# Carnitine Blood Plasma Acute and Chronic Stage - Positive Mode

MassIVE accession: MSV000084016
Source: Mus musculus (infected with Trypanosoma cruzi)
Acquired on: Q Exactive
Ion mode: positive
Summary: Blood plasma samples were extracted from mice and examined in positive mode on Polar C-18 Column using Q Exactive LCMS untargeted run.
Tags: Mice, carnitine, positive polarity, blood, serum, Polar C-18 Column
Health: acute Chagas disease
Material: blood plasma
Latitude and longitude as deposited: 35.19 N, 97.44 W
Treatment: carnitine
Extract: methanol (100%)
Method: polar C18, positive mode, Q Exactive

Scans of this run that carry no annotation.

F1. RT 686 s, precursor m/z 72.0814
> 50 %	72.0814
15–50 %	55.0550
4–15 %	55.0186	57.0580
≤ 4 %	53.0393	54.0346	56.0502	70.0657

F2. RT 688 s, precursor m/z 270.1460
> 50 %	270.1471
4–15 %	57.0708	95.0607	97.0767	111.0794	134.0716	136.0862	146.0716	147.0668	149.0827	160.0872	161.0821	163.0976	173.0826	175.0981	187.0973	229.1191	229.2364

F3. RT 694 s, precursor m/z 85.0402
> 50 %	58.0659	68.0501	85.0402
4–15 %	56.0502	57.0455

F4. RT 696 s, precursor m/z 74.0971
> 50 %	74.0970
15–50 %	56.0502
≤ 4 %	57.0342	58.0659	59.0736

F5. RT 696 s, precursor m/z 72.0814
> 50 %	72.0814
15–50 %	55.0550
4–15 %	55.0186	57.0580
≤ 4 %	53.0393	54.0346	56.0502	70.0657

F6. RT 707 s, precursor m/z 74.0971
> 50 %	74.0970
4–15 %	56.0502
≤ 4 %	57.0342	58.0658	59.0736

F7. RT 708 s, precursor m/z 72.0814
> 50 %	72.0813
15–50 %	55.0550
4–15 %	55.0186	57.0580
≤ 4 %	53.0394	54.0346	56.0502	70.0658

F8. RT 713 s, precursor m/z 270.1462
> 50 %	270.1467
15–50 %	95.0606	188.0929	190.1087	229.1191	229.2364
4–15 %	54.0348	56.0504	81.0455	110.0715	135.0669	147.0661	162.1029	163.0970	173.0822	202.1079	212.0916	228.1230

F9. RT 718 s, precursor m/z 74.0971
> 50 %	74.0970
4–15 %	56.0503
≤ 4 %	57.0342	58.0659	59.0738

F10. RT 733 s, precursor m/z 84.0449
> 50 %	84.0449
15–50 %	56.0502
≤ 4 %	70.9651

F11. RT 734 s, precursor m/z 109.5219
> 50 %	87.0045
15–50 %	96.0097
4–15 %	77.9993
≤ 4 %	72.9377	86.0069	98.0140

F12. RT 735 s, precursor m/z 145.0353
> 50 %	121.9663	122.0194
15–50 %	62.9298
4–15 %	60.9872	78.9977	97.0080	103.9558	104.0088	140.0298	145.0351

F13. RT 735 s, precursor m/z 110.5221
> 50 %	87.0045	88.0047
15–50 %	97.0099
4–15 %	72.9377	77.9993	96.0097
≤ 4 %	99.0140

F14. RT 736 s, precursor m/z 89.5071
> 50 %	72.0814
15–50 %	58.0294	72.0450
4–15 %	72.9378

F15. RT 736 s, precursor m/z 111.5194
> 50 %	88.0048	89.0024	97.0101
15–50 %	98.0078
4–15 %	56.9655	100.0112
≤ 4 %	60.0452	78.9999

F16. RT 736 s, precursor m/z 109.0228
> 50 %	86.0069
15–50 %	74.9982	98.0139
4–15 %	67.0549	70.9425	71.9409	77.0015	95.0120	109.0226

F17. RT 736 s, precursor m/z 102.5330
> 50 %	56.9656
15–50 %	79.0184
4–15 %	70.0132	71.0318	88.0235

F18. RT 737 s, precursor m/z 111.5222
> 50 %	88.0047	89.0024
15–50 %	97.0100	98.0078
4–15 %	77.0134	100.0119
≤ 4 %	56.9655

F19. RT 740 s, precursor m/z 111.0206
> 50 %	88.0047	97.0100
4–15 %	87.0047
≤ 4 %	56.9655

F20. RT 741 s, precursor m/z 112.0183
> 50 %	89.0024	98.0076
4–15 %	70.9423	70.9584	79.9969	88.0048	100.0112	112.0182
≤ 4 %	77.0135	97.0100

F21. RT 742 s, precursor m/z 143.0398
> 50 %	120.0238
15–50 %	78.9976	97.0080	138.0342
4–15 %	60.9871	102.0132	118.9677
≤ 4 %	72.0814

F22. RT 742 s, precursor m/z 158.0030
> 50 %	97.0080	106.9923	125.0027
15–50 %	78.9976
4–15 %	120.0238	130.0080	148.0185	158.0031

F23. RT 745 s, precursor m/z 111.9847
> 50 %	89.0024	98.0076
15–50 %	70.9585
4–15 %	70.9425	79.9972	88.0046	97.0099	100.0111	107.0129
≤ 4 %	88.9528	88.9690

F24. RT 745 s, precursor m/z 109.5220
> 50 %	87.0045
4–15 %	72.9377	77.9993	86.0069	96.0098

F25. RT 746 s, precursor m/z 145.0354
> 50 %	121.9664	122.0194
15–50 %	62.9298
4–15 %	60.9872	78.9976	97.0081	103.9559	104.0089	140.0299	145.0354

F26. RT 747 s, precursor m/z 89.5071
> 50 %	72.0814	87.0045
15–50 %	72.9376
4–15 %	72.0450

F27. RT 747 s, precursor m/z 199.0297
> 50 %	106.9922	125.0027	158.0029
15–50 %	97.0080	176.0134
4–15 %	53.9399	55.9352	72.9377	74.0970	78.9976	113.9639	126.9557	128.9509	129.9791	130.0080	144.9660	146.9613	148.0184

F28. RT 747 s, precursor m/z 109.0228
> 50 %	86.0069
4–15 %	70.9424	71.9409	74.9982	77.0016	95.0121	98.0139
≤ 4 %	67.0549
